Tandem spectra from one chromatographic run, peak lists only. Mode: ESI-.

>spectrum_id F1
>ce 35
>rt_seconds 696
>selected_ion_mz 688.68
mass	Int. (%)
547.10	13
518.43	10
358.75	19
280.58	84
254.62	100
252.73	58
252.21	29
227.02	84
226.44	45
$$$$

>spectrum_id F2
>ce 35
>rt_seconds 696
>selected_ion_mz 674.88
mass	Int. (%)
674.62	100
654.68	26
634.62	33
610.54	26
530.51	39
490.52	55
470.49	32
444.39	20
432.49	34
430.56	48
422.55	19
410.26	20
388.28	25
358.24	34
354.55	37
350.26	36
342.40	19
320.43	22
$$$$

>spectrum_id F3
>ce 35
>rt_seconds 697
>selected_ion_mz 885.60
mass	Int. (%)
885.32	100
600.79	3
598.94	9
580.80	22
438.56	7
418.67	66
400.67	4
303.82	4
302.67	25
283.44	4
$$$$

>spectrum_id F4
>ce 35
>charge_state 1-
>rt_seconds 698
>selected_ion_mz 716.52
mass	Int. (%)
576.61	12
433.55	12
384.69	5
380.88	37
334.35	11
298.40	61
254.78	100
253.34	47
252.45	37
226.68	95
$$$$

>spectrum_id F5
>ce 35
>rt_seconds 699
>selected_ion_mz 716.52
mass	Int. (%)
478.63	7
451.61	4
432.39	6
378.31	7
364.38	9
282.95	10
281.67	5
280.73	20
280.23	4
254.62	100
252.69	60
226.56	15
$$$$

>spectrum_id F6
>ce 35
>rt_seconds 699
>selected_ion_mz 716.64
mass	Int. (%)
716.31	46
696.96	6
544.62	4
456.55	6
452.57	7
420.12	6
356.17	12
280.46	11
254.54	100
253.73	5
253.33	19
252.54	41
226.56	6
$$$$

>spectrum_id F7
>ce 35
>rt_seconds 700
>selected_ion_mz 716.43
mass	Int. (%)
716.17	16
316.41	4
281.67	5
280.63	11
254.67	100
252.51	33
226.76	18
226.35	8
$$$$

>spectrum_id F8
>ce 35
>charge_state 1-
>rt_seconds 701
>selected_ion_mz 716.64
mass	Int. (%)
552.57	8
446.40	16
412.48	6
392.34	5
388.38	5
376.20	12
281.39	29
280.59	51
254.69	100
252.71	90
$$$$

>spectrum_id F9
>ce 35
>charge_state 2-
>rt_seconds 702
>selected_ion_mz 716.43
mass	Int. (%)
716.16	16
477.73	17
280.52	11
254.67	100
253.48	25
252.54	37
226.64	13
$$$$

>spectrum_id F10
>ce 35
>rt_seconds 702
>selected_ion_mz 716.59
mass	Int. (%)
696.48	5
532.36	9
505.79	6
479.86	24
477.74	5
451.81	18
332.28	5
324.60	6
282.48	5
282.12	9
280.42	39
254.60	100
253.60	17
252.69	53
226.69	35
$$$$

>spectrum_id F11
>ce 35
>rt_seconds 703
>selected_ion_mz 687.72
mass	Int. (%)
688.08	66
647.70	25
607.58	16
454.33	22
448.67	100
433.29	94
280.48	41
252.70	28
$$$$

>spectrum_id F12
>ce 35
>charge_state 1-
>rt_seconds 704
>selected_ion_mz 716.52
mass	Int. (%)
440.46	16
282.88	9
280.76	5
254.50	100
252.56	42
226.47	48
$$$$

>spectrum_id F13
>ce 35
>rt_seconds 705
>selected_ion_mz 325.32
mass	Int. (%)
325.42	37
304.38	100
286.35	7
284.29	33
264.39	37
260.52	19
256.42	10
244.66	23
220.59	14
200.40	5
196.20	15
190.73	8
172.46	5
170.35	11
146.35	8
$$$$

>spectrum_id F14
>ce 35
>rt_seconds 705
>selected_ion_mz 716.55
mass	Int. (%)
479.68	5
477.74	11
476.07	5
280.73	25
254.66	100
252.70	34
226.66	21
$$$$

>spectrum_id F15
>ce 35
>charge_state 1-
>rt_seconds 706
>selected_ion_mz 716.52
mass	Int. (%)
464.33	8
280.87	27
254.65	100
253.34	32
252.63	97
226.57	11
226.13	8
$$$$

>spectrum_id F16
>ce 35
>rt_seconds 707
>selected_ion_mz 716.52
mass	Int. (%)
716.15	24
477.72	11
281.08	7
280.61	12
280.20	4
255.41	13
254.66	100
252.56	56
226.37	30
223.40	7
$$$$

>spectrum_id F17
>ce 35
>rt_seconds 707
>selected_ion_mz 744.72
mass	Int. (%)
704.64	26
624.42	13
564.66	4
536.03	100
505.69	34
486.28	11
476.38	9
460.34	11
336.12	9
309.36	38
252.36	19
$$$$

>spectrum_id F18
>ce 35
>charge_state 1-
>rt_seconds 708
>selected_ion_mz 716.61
mass	Int. (%)
472.49	8
424.34	7
391.34	11
380.59	9
254.72	72
254.37	18
253.80	16
252.51	100
226.72	22
$$$$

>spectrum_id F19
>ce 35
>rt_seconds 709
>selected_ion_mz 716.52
mass	Int. (%)
716.25	15
480.06	8
281.86	8
280.73	25
254.55	100
253.29	5
252.61	70
226.60	18
223.10	5
167.64	6
$$$$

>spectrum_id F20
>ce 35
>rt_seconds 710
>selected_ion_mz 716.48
mass	Int. (%)
480.00	10
451.73	8
281.54	4
280.59	34
254.55	100
252.69	61
$$$$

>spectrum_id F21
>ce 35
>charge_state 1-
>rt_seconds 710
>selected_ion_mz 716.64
mass	Int. (%)
472.61	10
452.33	10
370.68	12
281.45	5
280.53	7
254.53	100
252.60	50
226.29	6
$$$$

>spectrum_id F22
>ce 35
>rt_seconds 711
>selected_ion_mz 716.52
mass	Int. (%)
716.35	16
479.64	21
398.37	5
281.34	4
280.77	6
254.61	100
252.54	17
226.50	9
$$$$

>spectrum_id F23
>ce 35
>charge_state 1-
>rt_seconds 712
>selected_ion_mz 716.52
mass	Int. (%)
496.54	12
452.30	16
357.46	5
352.54	6
316.30	6
280.68	12
254.71	100
252.70	58
$$$$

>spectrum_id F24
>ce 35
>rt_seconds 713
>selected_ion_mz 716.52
mass	Int. (%)
716.15	21
484.40	5
479.68	8
477.70	15
282.48	16
281.62	11
280.62	24
254.73	100
253.82	9
252.58	49
252.05	11
226.58	21
$$$$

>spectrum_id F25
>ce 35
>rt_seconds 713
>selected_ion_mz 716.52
mass	Int. (%)
477.91	8
281.53	10
280.56	29
255.20	27
254.61	100
253.25	7
252.69	61
226.63	15
$$$$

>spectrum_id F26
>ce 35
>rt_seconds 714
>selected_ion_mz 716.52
mass	Int. (%)
716.15	19
636.56	5
479.70	9
477.81	17
281.65	11
280.63	10
254.61	100
253.55	10
252.56	89
$$$$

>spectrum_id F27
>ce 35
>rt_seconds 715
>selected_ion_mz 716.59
mass	Int. (%)
716.23	43
479.80	8
477.62	54
459.96	18
406.34	4
347.30	5
281.81	47
281.04	8
280.56	31
254.69	85
253.79	28
252.55	100
167.35	10
$$$$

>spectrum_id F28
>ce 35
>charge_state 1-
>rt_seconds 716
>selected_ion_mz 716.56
mass	Int. (%)
498.53	10
490.59	9
476.38	5
280.61	7
254.56	100
252.51	44
$$$$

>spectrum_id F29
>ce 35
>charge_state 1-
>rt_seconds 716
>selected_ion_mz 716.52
mass	Int. (%)
491.54	5
477.84	10
342.55	12
282.31	27
281.61	23
280.61	12
255.35	27
254.54	79
252.57	100
$$$$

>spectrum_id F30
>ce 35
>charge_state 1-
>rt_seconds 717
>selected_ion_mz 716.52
mass	Int. (%)
508.45	20
479.69	13
472.39	13
464.17	13
281.67	16
255.20	29
254.56	100
252.72	27
226.79	16
$$$$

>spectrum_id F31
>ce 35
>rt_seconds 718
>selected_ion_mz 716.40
mass	Int. (%)
716.19	37
588.29	7
477.84	12
459.77	4
281.49	10
254.58	100
252.62	67
$$$$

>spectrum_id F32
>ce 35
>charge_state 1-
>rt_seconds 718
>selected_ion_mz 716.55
mass	Int. (%)
532.41	16
452.40	66
416.19	6
408.34	8
324.04	28
280.69	30
255.66	8
254.47	100
253.34	46
252.47	70
139.58	10
$$$$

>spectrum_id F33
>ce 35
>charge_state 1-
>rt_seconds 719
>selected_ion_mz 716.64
mass	Int. (%)
550.34	14
478.35	6
476.46	14
352.53	8
280.69	8
254.62	100
253.50	5
253.04	30
252.64	29
$$$$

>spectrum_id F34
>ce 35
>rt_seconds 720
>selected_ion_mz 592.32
mass	Int. (%)
571.50	9
491.48	7
472.63	8
471.70	5
447.35	15
431.32	6
418.47	12
408.32	14
403.33	6
388.59	6
377.59	13
344.36	7
341.55	6
338.36	6
325.55	10
323.16	5
321.70	100
320.76	31
$$$$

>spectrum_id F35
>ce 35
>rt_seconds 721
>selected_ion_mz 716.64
mass	Int. (%)
479.89	14
477.85	14
415.43	4
410.60	4
404.52	4
368.37	5
310.54	4
255.53	9
254.70	100
252.46	57
226.92	12
$$$$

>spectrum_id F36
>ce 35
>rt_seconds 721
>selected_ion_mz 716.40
mass	Int. (%)
716.32	39
505.72	9
479.51	15
477.68	21
451.78	5
448.59	8
308.48	9
280.64	12
255.66	15
254.59	100
252.50	48
$$$$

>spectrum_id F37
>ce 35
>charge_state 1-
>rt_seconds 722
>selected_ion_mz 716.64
mass	Int. (%)
509.80	5
402.33	8
400.50	31
387.53	12
382.42	12
380.50	4
282.62	12
280.56	4
255.33	7
254.62	100
252.60	61
$$$$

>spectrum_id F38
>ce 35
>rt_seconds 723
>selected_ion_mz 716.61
mass	Int. (%)
716.52	5
676.78	6
477.86	7
354.41	7
280.56	9
255.36	9
254.58	100
252.80	13
252.43	23
226.50	22
$$$$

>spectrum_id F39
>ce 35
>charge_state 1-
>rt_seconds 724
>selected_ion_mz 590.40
mass	Int. (%)
409.67	5
319.73	100
301.87	10
$$$$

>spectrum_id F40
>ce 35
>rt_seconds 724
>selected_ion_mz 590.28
mass	Int. (%)
489.81	5
320.71	6
319.66	100
$$$$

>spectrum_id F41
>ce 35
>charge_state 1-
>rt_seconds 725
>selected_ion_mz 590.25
mass	Int. (%)
449.55	6
359.50	5
319.70	100
301.57	8
$$$$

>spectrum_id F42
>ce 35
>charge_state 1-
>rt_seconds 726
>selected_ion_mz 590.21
mass	Int. (%)
509.75	9
489.71	5
469.67	9
449.63	15
441.69	4
429.54	5
409.61	13
361.52	5
359.74	6
339.72	4
320.65	4
319.68	100
301.63	10
$$$$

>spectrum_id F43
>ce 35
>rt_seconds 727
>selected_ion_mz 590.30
mass	Int. (%)
509.80	30
489.72	26
469.68	25
449.67	29
441.66	10
429.68	25
421.57	5
409.58	34
389.71	12
359.83	11
321.14	4
319.73	100
$$$$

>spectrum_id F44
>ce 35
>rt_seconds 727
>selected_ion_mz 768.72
mass	Int. (%)
768.37	41
508.53	11
501.37	15
460.36	10
453.66	13
436.24	15
435.72	28
417.78	11
362.64	20
333.68	11
332.69	45
331.62	64
330.61	56
306.98	15
306.46	32
305.74	85
304.71	68
302.67	100
$$$$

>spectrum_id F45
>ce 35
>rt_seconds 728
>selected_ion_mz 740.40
mass	Int. (%)
740.15	65
477.83	12
475.59	6
306.69	13
304.75	100
280.53	77
278.83	9
278.47	19
$$$$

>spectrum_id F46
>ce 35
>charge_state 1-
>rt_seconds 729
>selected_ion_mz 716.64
mass	Int. (%)
716.31	24
698.22	6
433.70	6
387.66	62
386.78	36
382.44	12
368.58	30
357.15	5
280.89	11
280.35	11
254.64	100
253.32	23
221.43	5
$$$$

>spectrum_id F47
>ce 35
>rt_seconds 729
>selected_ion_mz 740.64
mass	Int. (%)
740.28	49
538.74	4
477.62	26
475.71	19
306.61	12
304.73	100
299.04	6
282.60	6
280.54	92
278.63	40
254.50	34
$$$$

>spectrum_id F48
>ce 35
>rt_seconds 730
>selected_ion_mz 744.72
mass	Int. (%)
744.41	100
726.60	11
698.06	26
544.68	5
520.46	6
461.79	24
459.66	5
431.86	5
402.61	15
351.57	7
320.55	7
282.77	14
281.73	91
280.63	32
252.54	56
$$$$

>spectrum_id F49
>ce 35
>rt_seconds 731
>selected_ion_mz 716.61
mass	Int. (%)
716.23	67
451.51	6
422.88	5
386.64	5
308.83	5
281.98	5
280.67	100
254.52	69
252.49	13
$$$$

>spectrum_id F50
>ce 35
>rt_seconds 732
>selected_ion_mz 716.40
mass	Int. (%)
716.18	82
614.07	6
477.76	12
459.65	4
451.62	9
446.45	6
363.72	5
359.58	9
356.35	6
340.37	6
280.64	100
255.22	6
254.62	89
253.17	9
252.66	6
$$$$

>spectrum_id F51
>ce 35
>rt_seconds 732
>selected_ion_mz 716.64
mass	Int. (%)
698.66	4
451.73	18
282.60	4
280.53	95
255.48	10
254.53	100
252.58	10
$$$$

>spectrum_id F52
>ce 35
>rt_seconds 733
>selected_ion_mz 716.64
mass	Int. (%)
716.25	23
451.60	6
280.47	97
254.63	100
252.75	8
$$$$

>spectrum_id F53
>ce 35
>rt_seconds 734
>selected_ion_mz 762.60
mass	Int. (%)
762.53	16
726.36	6
716.18	100
461.66	14
451.83	13
436.80	48
405.70	29
386.61	22
360.38	16
338.30	32
$$$$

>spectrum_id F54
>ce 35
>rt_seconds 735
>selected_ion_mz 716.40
mass	Int. (%)
716.08	99
479.78	8
477.67	9
451.70	66
282.61	14
281.17	19
280.54	100
254.58	56
252.72	14
$$$$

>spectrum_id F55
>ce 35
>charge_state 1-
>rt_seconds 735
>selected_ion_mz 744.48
mass	Int. (%)
282.70	66
281.72	99
280.56	100
$$$$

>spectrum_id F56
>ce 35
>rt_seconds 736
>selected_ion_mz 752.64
mass	Int. (%)
752.26	62
712.64	24
652.67	19
588.63	24
520.69	33
465.69	22
463.65	19
437.71	24
376.83	20
332.74	60
331.67	89
330.72	78
324.00	30
306.67	40
305.74	33
304.49	100
303.67	19
302.76	51
$$$$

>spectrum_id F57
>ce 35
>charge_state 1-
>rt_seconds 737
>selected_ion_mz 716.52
mass	Int. (%)
387.66	8
386.76	22
280.66	100
255.94	7
254.56	55
252.28	26
$$$$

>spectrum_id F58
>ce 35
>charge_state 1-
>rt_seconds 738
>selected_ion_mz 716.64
mass	Int. (%)
282.60	5
281.67	10
280.55	86
254.57	100
$$$$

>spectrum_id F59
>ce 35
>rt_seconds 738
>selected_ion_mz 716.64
mass	Int. (%)
459.72	4
451.56	20
281.58	7
280.60	100
254.62	74
$$$$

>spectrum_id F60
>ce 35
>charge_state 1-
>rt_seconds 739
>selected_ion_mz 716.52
mass	Int. (%)
387.83	38
280.76	100
255.43	6
254.51	72
$$$$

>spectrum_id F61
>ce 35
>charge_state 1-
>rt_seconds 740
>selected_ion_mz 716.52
mass	Int. (%)
387.89	18
280.73	100
254.64	45
$$$$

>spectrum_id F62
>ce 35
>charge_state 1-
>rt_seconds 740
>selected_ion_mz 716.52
mass	Int. (%)
386.66	24
280.70	100
254.98	20
254.52	87
$$$$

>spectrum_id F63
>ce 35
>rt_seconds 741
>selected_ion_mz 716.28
mass	Int. (%)
716.15	35
477.87	16
451.69	17
282.86	9
281.86	4
280.58	100
254.69	58
252.74	8
252.17	4
$$$$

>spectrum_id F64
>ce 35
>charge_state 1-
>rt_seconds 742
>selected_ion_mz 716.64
mass	Int. (%)
281.50	6
280.57	88
254.60	100
252.71	31
$$$$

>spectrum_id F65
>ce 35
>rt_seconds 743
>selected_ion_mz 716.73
mass	Int. (%)
477.75	4
451.70	9
282.86	11
280.67	100
254.65	72
252.71	14
$$$$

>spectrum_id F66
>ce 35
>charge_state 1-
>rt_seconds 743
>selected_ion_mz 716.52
mass	Int. (%)
281.69	6
280.41	54
254.52	100
$$$$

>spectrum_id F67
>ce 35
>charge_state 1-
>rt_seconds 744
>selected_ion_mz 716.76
mass	Int. (%)
282.36	14
280.59	100
254.54	76
252.54	11
$$$$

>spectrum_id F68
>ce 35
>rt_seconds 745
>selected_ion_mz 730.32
mass	Int. (%)
730.18	16
422.82	100
390.60	4
280.57	7
165.38	6
$$$$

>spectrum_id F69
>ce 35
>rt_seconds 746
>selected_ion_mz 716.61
mass	Int. (%)
716.21	32
477.48	5
336.84	16
282.59	12
281.73	6
280.68	100
254.64	74
252.84	8
$$$$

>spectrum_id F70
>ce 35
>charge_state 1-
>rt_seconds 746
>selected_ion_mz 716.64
mass	Int. (%)
387.61	20
369.60	17
280.68	94
254.81	100
$$$$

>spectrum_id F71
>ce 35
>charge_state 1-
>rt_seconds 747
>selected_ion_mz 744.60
mass	Int. (%)
520.75	7
282.68	34
281.66	100
280.72	76
$$$$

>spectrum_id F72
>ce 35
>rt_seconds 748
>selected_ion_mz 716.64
mass	Int. (%)
716.40	32
477.67	13
451.70	27
281.62	9
280.66	94
254.52	100
$$$$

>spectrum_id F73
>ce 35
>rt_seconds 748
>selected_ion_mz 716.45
mass	Int. (%)
716.21	38
477.64	9
451.66	19
433.68	5
280.59	100
256.18	5
254.62	57
252.69	11
$$$$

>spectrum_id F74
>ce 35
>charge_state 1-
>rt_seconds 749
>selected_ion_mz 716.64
mass	Int. (%)
387.65	8
280.58	100
254.52	41
252.57	21
195.21	10
$$$$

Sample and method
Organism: Mus musculus
Acquired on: ABI Sciex 5500 QTrap
Preparation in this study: Lens homogenized in PBS, chloroform/methanol extraction with NaCl phase separation, dried organic phase reconstituted in chloroform/methanol; reversed-phase C18 LC, negative mode on ABI Sciex 5500 QTrap (EMS with IDA, precursor scans).
Sample: genotype: Gpx4 knockout; material: embryonic eye lens; time: embryonic day 18.5; method: EMS with IDA, negative mode, C18; sample source: Eye lens tissue
Project: Deficiency in glutathione peroxidase 4 (GPX4) results in abnormal lens development and newborn cataract
